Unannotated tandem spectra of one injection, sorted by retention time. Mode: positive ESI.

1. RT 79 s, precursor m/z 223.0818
pic 120.0528 / 12.9 | pic 149.0238 / 100.0

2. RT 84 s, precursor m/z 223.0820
pic 62.9999 / 8.1 | pic 63.9054 / 6.3 | pic 125.1476 / 8.3 | pic 149.0239 / 100.0 | pic 158.9285 / 11.4

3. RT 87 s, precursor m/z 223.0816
pic 120.0529 / 8.8 | pic 149.0238 / 100.0 | pic 149.0603 / 11.3 | pic 163.0402 / 8.5

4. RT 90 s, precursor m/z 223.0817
pic 92.0570 / 8.6 | pic 106.1057 / 8.8 | pic 110.0861 / 7.3 | pic 149.0238 / 100.0 | pic 163.9173 / 8.3 | pic 171.7918 / 7.9 | pic 176.9382 / 10.4 | pic 178.1320 / 10.6 | pic 179.1267 / 12.3

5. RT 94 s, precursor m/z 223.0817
pic 58.0655 / 7.3 | pic 93.0704 / 7.0 | pic 149.0238 / 100.0

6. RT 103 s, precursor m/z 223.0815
pic 58.0655 / 8.1 | pic 80.8860 / 6.7 | pic 100.0806 / 7.5 | pic 105.0046 / 7.8 | pic 149.0237 / 100.0 | pic 202.1773 / 7.7

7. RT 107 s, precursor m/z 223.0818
pic 96.1284 / 7.2 | pic 119.0488 / 9.1 | pic 147.8956 / 6.8 | pic 149.0237 / 100.0 | pic 179.1269 / 8.7

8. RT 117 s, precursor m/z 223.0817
pic 62.0046 / 5.8 | pic 119.0497 / 9.1 | pic 120.0531 / 6.5 | pic 149.0239 / 100.0 | pic 149.0606 / 8.3

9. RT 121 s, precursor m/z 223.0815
pic 51.9187 / 5.1 | pic 121.1016 / 9.0 | pic 131.1393 / 6.6 | pic 149.0238 / 100.0 | pic 176.9380 / 8.6 | pic 211.9826 / 6.9

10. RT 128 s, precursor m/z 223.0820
pic 53.8944 / 5.6 | pic 58.0656 / 10.6 | pic 99.8671 / 7.5 | pic 129.0398 / 6.5 | pic 149.0240 / 100.0 | pic 149.0611 / 8.7 | pic 165.9763 / 8.7 | pic 188.8503 / 7.0

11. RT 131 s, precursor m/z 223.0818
pic 54.9937 / 7.8 | pic 123.0326 / 7.9 | pic 149.0240 / 100.0 | pic 151.0526 / 7.8

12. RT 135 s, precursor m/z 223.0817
pic 107.0864 / 7.9 | pic 149.0237 / 100.0 | pic 149.0606 / 19.3 | pic 162.1859 / 7.9 | pic 163.0402 / 8.5 | pic 177.0550 / 10.2

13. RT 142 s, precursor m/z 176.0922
pic 84.9600 / 100.0 | pic 102.9706 / 19.2 | pic 120.9814 / 5.7 | pic 125.9867 / 9.9 | pic 130.0171 / 8.8 | pic 130.0980 / 4.9 | pic 143.9973 / 7.0 | pic 157.9667 / 20.7 | pic 157.9789 / 4.6

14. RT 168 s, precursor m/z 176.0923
pic 84.9600 / 100.0 | pic 90.9770 / 13.5 | pic 102.9704 / 15.7 | pic 107.9672 / 54.5 | pic 120.9811 / 4.4 | pic 125.9869 / 9.3 | pic 130.0170 / 11.0 | pic 143.9971 / 6.8 | pic 176.0925 / 13.0

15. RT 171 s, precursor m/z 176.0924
pic 84.9600 / 100.0 | pic 90.9771 / 10.1 | pic 102.9705 / 18.4 | pic 107.9672 / 42.7 | pic 120.9813 / 5.2 | pic 125.9868 / 9.1 | pic 130.0172 / 5.9 | pic 143.9977 / 7.7 | pic 158.0818 / 4.1 | pic 176.0924 / 33.9

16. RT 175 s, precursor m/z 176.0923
pic 84.9600 / 100.0 | pic 90.9772 / 5.2 | pic 102.9707 / 17.0 | pic 107.9673 / 27.7 | pic 120.9812 / 5.2 | pic 125.9866 / 9.9 | pic 130.0173 / 5.9 | pic 143.9972 / 8.0 | pic 158.0818 / 4.0 | pic 176.0924 / 46.0

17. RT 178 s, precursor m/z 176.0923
pic 84.9600 / 100.0 | pic 102.9705 / 21.0 | pic 107.9671 / 18.0 | pic 120.9812 / 5.7 | pic 125.9865 / 9.2 | pic 130.0175 / 6.0 | pic 143.9975 / 9.4 | pic 158.0818 / 4.7 | pic 161.9621 / 8.2 | pic 176.0922 / 52.1

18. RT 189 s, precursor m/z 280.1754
pic 84.9600 / 18.0 | pic 149.0239 / 93.5 | pic 150.0273 / 100.0 | pic 158.9287 / 7.8 | pic 176.9390 / 9.8 | pic 189.9570 / 9.0 | pic 203.9731 / 10.4 | pic 204.9343 / 9.0 | pic 233.9321 / 8.1 | pic 251.9495 / 6.6

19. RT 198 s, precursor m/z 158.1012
pic 81.9633 / 8.9 | pic 84.9600 / 100.0 | pic 98.0604 / 17.4 | pic 102.9707 / 18.4 | pic 112.0759 / 4.2 | pic 120.9814 / 4.8 | pic 140.0713 / 4.7 | pic 140.1076 / 3.5

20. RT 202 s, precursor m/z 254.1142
pic 56.9649 / 33.1 | pic 84.9597 / 25.2 | pic 98.9847 / 43.0 | pic 124.0394 / 100.0 | pic 136.0750 / 28.1 | pic 138.0547 / 27.3 | pic 208.0961 / 45.7 | pic 217.9514 / 35.1 | pic 236.0912 / 46.5 | pic 240.0954 / 31.0

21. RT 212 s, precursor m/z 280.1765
pic 57.0704 / 5.6 | pic 149.0239 / 100.0 | pic 150.0272 / 95.8 | pic 176.9390 / 6.7 | pic 189.9585 / 9.7 | pic 203.9738 / 5.3 | pic 204.9349 / 5.9 | pic 205.9376 / 6.0 | pic 233.9335 / 9.1 | pic 280.1766 / 11.6

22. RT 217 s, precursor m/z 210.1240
pic 92.0265 / 100.0 | pic 128.0034 / 26.2 | pic 163.8839 / 4.0 | pic 164.0704 / 6.8 | pic 164.1080 / 6.6 | pic 176.9388 / 3.9 | pic 192.0654 / 7.7 | pic 192.1019 / 7.6 | pic 193.0984 / 24.6 | pic 210.1277 / 7.8

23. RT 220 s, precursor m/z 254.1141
pic 98.9845 / 90.0 | pic 99.0444 / 68.9 | pic 116.9018 / 33.4 | pic 122.0602 / 60.6 | pic 138.0558 / 52.5 | pic 140.0344 / 44.0 | pic 195.0782 / 51.0 | pic 229.2846 / 36.7 | pic 236.0924 / 100.0 | pic 240.0979 / 43.3

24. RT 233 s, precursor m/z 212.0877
pic 84.9599 / 39.2 | pic 92.0265 / 100.0 | pic 94.0236 / 39.3 | pic 129.9817 / 32.8 | pic 130.0003 / 21.5 | pic 147.9918 / 16.8 | pic 188.9560 / 30.4 | pic 194.0275 / 26.2 | pic 206.9662 / 21.7 | pic 212.0896 / 30.6

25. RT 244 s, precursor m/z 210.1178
pic 82.9451 / 9.3 | pic 92.0265 / 100.0 | pic 128.0032 / 26.0 | pic 132.9021 / 7.5 | pic 144.1372 / 6.8 | pic 166.0022 / 8.1 | pic 168.0661 / 24.7 | pic 192.0658 / 20.2 | pic 192.1022 / 14.7 | pic 196.9929 / 6.4

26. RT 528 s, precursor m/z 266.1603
pic 117.0551 / 8.4 | pic 131.9447 / 4.9 | pic 150.0779 / 100.0 | pic 194.0503 / 33.8

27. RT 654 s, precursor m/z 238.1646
pic 59.0495 / 94.0 | pic 72.0810 / 47.8 | pic 118.0869 / 54.0 | pic 159.0652 / 60.9 | pic 160.0695 / 52.3 | pic 161.0704 / 66.9 | pic 163.0758 / 100.0 | pic 192.1026 / 75.3 | pic 206.0820 / 62.2 | pic 220.1338 / 66.3

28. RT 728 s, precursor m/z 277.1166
pic 62.9819 / 65.1 | pic 83.0606 / 75.2 | pic 90.9772 / 50.9 | pic 96.0684 / 80.2 | pic 102.0917 / 69.3 | pic 110.0843 / 56.8 | pic 111.0918 / 100.0 | pic 124.0998 / 52.1 | pic 149.0601 / 95.6 | pic 235.1701 / 70.8

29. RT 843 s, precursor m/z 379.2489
pic 58.0655 / 47.3 | pic 80.9479 / 89.4 | pic 81.0702 / 52.7 | pic 83.0606 / 67.2 | pic 96.0687 / 64.1 | pic 98.0605 / 100.0 | pic 121.0653 / 58.8 | pic 133.0650 / 42.1 | pic 149.0601 / 89.1 | pic 232.8412 / 36.3

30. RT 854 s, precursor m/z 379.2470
pic 80.9484 / 63.5 | pic 81.0701 / 100.0 | pic 83.0607 / 47.1 | pic 95.0859 / 59.1 | pic 96.0686 / 52.9 | pic 98.0604 / 93.2 | pic 133.0651 / 65.1 | pic 149.0601 / 94.2 | pic 229.0464 / 44.1 | pic 303.0831 / 34.8

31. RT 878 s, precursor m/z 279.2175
pic 57.0703 / 5.7 | pic 149.0239 / 100.0 | pic 219.0577 / 19.4

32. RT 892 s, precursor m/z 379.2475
pic 62.9820 / 83.1 | pic 80.9481 / 63.8 | pic 81.0702 / 68.3 | pic 83.0607 / 88.0 | pic 95.0857 / 81.6 | pic 96.0686 / 67.5 | pic 98.0604 / 87.2 | pic 121.0647 / 77.0 | pic 133.0656 / 76.6 | pic 149.0599 / 100.0

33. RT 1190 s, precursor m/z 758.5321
pic 73.0470 / 37.5 | pic 91.0576 / 87.3 | pic 149.0456 / 38.7 | pic 167.0562 / 64.0 | pic 184.0740 / 27.1 | pic 225.0429 / 45.8 | pic 239.0953 / 47.3 | pic 299.0626 / 100.0 | pic 344.9773 / 25.8 | pic 359.0303 / 44.7

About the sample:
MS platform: Q Exactive
Preparation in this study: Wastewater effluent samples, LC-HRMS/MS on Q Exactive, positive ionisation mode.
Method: positive mode LC-MS/MS Q Exactive
Material: wastewater effluent
Study: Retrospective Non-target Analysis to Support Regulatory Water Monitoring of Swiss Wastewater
